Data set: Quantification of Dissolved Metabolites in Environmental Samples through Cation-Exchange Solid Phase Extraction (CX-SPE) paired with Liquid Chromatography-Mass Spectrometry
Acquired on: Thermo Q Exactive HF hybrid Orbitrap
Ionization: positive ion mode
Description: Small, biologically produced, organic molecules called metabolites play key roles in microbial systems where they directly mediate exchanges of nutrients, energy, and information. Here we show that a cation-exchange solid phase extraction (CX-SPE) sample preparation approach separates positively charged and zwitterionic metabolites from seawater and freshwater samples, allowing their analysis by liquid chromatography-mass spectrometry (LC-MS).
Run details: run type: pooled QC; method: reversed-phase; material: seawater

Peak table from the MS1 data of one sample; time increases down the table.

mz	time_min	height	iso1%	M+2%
368.718	0.65	1.8e5	-	-
404.794	0.65	1.7e5	-	-
336.724	0.65	1.6e5	-	-
548.707	0.65	1.5e5	-	-
318.774	0.66	6.8e5	-	-
434.691	0.66	6.6e5	-	-
488.656	0.66	6.6e5	-	-
428.700	0.66	6.5e5	-	-
376.732	0.66	6.1e5	-	-
272.795	0.66	5.8e5	-	-
492.650	0.66	5.3e5	-	-
260.815	0.66	5.3e5	-	-
468.658	0.66	4.8e5	-	-
388.712	0.66	4.7e5	-	-
270.798	0.66	4.7e5	-	-
330.753	0.66	4.7e5	-	-
548.611	0.66	4.0e5	-	-
302.814	0.66	4.0e5	-	-
390.709	0.66	4.0e5	-	-
274.792	0.66	3.6e5	-	-
332.750	0.66	3.6e5	-	-
199.997	0.66	3.4e5	-	-
526.617	0.66	3.3e5	-	-
360.772	0.66	3.2e5	-	-
300.817	0.66	3.1e5	-	-
183.945	0.66	3.1e5	-	-
470.655	0.66	3.1e5	-	-
528.614	0.66	3.0e5	-	-
244.855	0.66	3.0e5	-	-
242.858	0.66	2.8e5	-	-
222.879	0.66	2.7e5	-	-
328.756	0.66	2.7e5	-	-
486.659	0.66	2.6e5	-	-
334.893	0.66	2.6e5	-	-
214.836	0.66	2.5e5	-	-
402.798	0.66	2.5e5	-	-
364.857	0.66	2.5e5	-	-
524.620	0.66	2.5e5	-	-
223.013	0.66	2.4e5	-	-
332.897	0.66	2.4e5	-	-
304.811	0.66	2.3e5	-	-
290.928	0.66	2.3e5	-	-
212.839	0.66	2.2e5	-	-
184.899	0.66	2.1e5	-	-
584.576	0.66	2.0e5	-	-
225.996	0.66	2.0e5	-	-
426.677	0.66	1.9e5	-	-
186.897	0.66	1.8e5	-	-
422.816	0.66	1.8e5	-	-
392.852	0.66	1.7e5	-	-
490.748	0.66	1.7e5	-	-
322.811	0.67	6.6e5	-	-
382.767	0.67	6.3e5	-	-
246.944	0.67	5.9e5	-	-
332.840	0.67	5.8e5	-	-
334.837	0.67	5.5e5	-	-
98.919	0.67	5.1e5	-	-
248.939	0.67	5.0e5	-	-
252.887	0.67	4.7e5	-	-
278.893	0.67	4.4e5	-	-
148.935	0.67	4.2e5	-	-
276.878	0.67	4.2e5	-	-
284.910	0.67	4.1e5	-	-
380.770	0.67	4.0e5	-	-
448.668	0.67	3.2e5	-	-
222.868	0.67	2.7e5	-	-
193.974	0.67	2.2e5	-	-
200.877	0.67	2.0e5	-	-
184.949	0.67	1.3e5	-	-
204.957	0.67	5.4e5	-	-
124.897	0.67	5.3e5	-	-
344.866	0.67	4.1e5	-	-
276.934	0.67	3.9e5	-	-
220.934	0.67	3.8e5	-	-
164.029	0.67	1.6e5	-	-
274.939	0.68	7.0e5	-	-
126.895	0.68	5.3e5	-	-
194.946	0.68	2.2e5	-	-
280.092	0.68	1.9e5	-	-
302.933	0.68	1.6e5	-	-
650.769	0.68	7.2e5	-	-
283.934	0.68	4.5e5	-	-
174.011	0.68	3.8e5	-	-
133.983	0.68	3.7e5	-	-
418.894	0.68	3.2e5	-	-
361.912	0.68	3.2e5	-	-
129.052	0.68	2.4e5	-	-
391.902	0.68	2.3e5	-	-
222.941	0.68	2.3e5	-	-
171.099	0.68	1.6e5	-	-
191.040	0.68	1.5e5	-	-
523.807	0.69	6.6e5	-	-
438.829	0.69	5.7e5	-	-
515.865	0.69	5.5e5	-	-
408.892	0.69	5.1e5	-	-
353.852	0.69	5.0e5	-	-
368.912	0.69	4.7e5	-	-
398.864	0.69	4.7e5	-	-
568.819	0.69	4.6e5	-	-
340.917	0.69	4.0e5	-	-
186.036	0.69	3.6e5	-	-
466.806	0.69	3.6e5	-	-
584.796	0.69	3.3e5	-	-
493.870	0.69	3.2e5	-	-
453.890	0.69	3.2e5	-	-
425.894	0.69	2.9e5	-	-
499.819	0.69	2.9e5	-	-
359.916	0.69	2.9e5	-	-
296.850	0.69	2.9e5	-	-
294.852	0.69	2.8e5	-	-
154.050	0.69	2.8e5	-	-
464.808	0.69	2.7e5	-	-
416.899	0.69	2.6e5	-	-
653.796	0.69	2.5e5	-	-
600.842	0.69	2.1e5	-	-
152.029	0.69	1.6e5	-	-
177.025	0.69	1.5e5	-	-
210.017	0.69	1.5e5	-	-
387.911	0.69	1.4e5	-	-
380.871	0.69	6.7e5	-	-
111.069	0.69	6.4e5	-	-
140.034	0.69	6.2e5	-	-
762.765	0.69	6.1e5	-	-
595.838	0.69	5.9e5	-	-
608.784	0.69	5.3e5	-	-
309.870	0.69	5.0e5	-	-
861.720	0.69	4.8e5	-	-
309.934	0.69	4.6e5	-	-
847.743	0.69	4.5e5	-	-
394.911	0.69	4.4e5	-	-
281.939	0.69	4.2e5	-	-
180.087	0.69	4.1e5	-	-
381.828	0.69	3.9e5	-	-
379.830	0.69	3.4e5	-	-
538.867	0.69	3.1e5	-	-
194.949	0.69	3.1e5	-	-
693.762	0.69	3.0e5	-	-
381.931	0.69	2.9e5	-	-
564.867	0.69	2.9e5	-	-
669.773	0.69	2.8e5	-	-
109.971	0.69	2.8e5	-	-
252.045	0.69	2.7e5	-	-
210.916	0.69	2.5e5	-	-
551.783	0.69	2.5e5	-	-
634.763	0.69	2.4e5	-	-
674.786	0.69	2.1e5	-	-
549.785	0.69	2.1e5	-	-
461.120	0.69	2.0e5	-	-
444.894	0.69	1.8e5	-	-
296.954	0.69	1.7e5	-	-
614.849	0.69	1.6e5	-	-
298.984	0.69	1.5e5	-	-
342.902	0.69	1.3e5	-	-
564.803	0.70	7.2e5	-	-
162.076	0.70	7.1e5	-	-
534.859	0.70	7.1e5	-	-
202.069	0.70	6.9e5	-	-
295.894	0.70	6.2e5	-	-
363.896	0.70	6.1e5	-	-
227.114	0.70	6.1e5	-	-
318.948	0.70	6.1e5	-	-
376.142	0.70	5.9e5	-	-
198.124	0.70	5.8e5	-	-
734.758	0.70	5.2e5	-	-
93.074	0.70	5.2e5	-	-
271.905	0.70	5.2e5	-	-
278.919	0.70	5.1e5	-	-
536.872	0.70	5.0e5	-	-
619.837	0.70	4.8e5	-	-
448.874	0.70	4.8e5	-	-
696.792	0.70	4.7e5	-	-
680.815	0.70	4.6e5	-	-
139.915	0.70	4.4e5	-	-
717.056	0.70	4.4e5	-	-
819.735	0.70	4.0e5	-	-
164.092	0.70	3.8e5	-	-
550.825	0.70	3.8e5	-	-
465.848	0.70	3.6e5	-	-
338.921	0.70	3.6e5	-	-
423.899	0.70	3.6e5	-	-
346.926	0.70	3.5e5	-	-
203.053	0.70	3.4e5	-	-
781.769	0.70	3.4e5	-	-
621.849	0.70	3.3e5	-	-
866.747	0.70	3.3e5	-	-
660.321	0.70	3.3e5	-	-
125.939	0.70	3.2e5	-	-
789.791	0.70	3.2e5	-	-
533.851	0.70	3.1e5	-	-
431.903	0.70	3.0e5	-	-
802.033	0.70	3.0e5	-	-
504.831	0.70	2.9e5	-	-
589.808	0.70	2.8e5	-	-
479.889	0.70	2.7e5	-	-
704.814	0.70	2.6e5	-	-
136.062	0.70	2.5e5	-	-
457.834	0.70	2.5e5	-	-
805.762	0.70	2.5e5	-	-
706.827	0.70	2.5e5	-	-
516.881	0.70	2.4e5	-	-
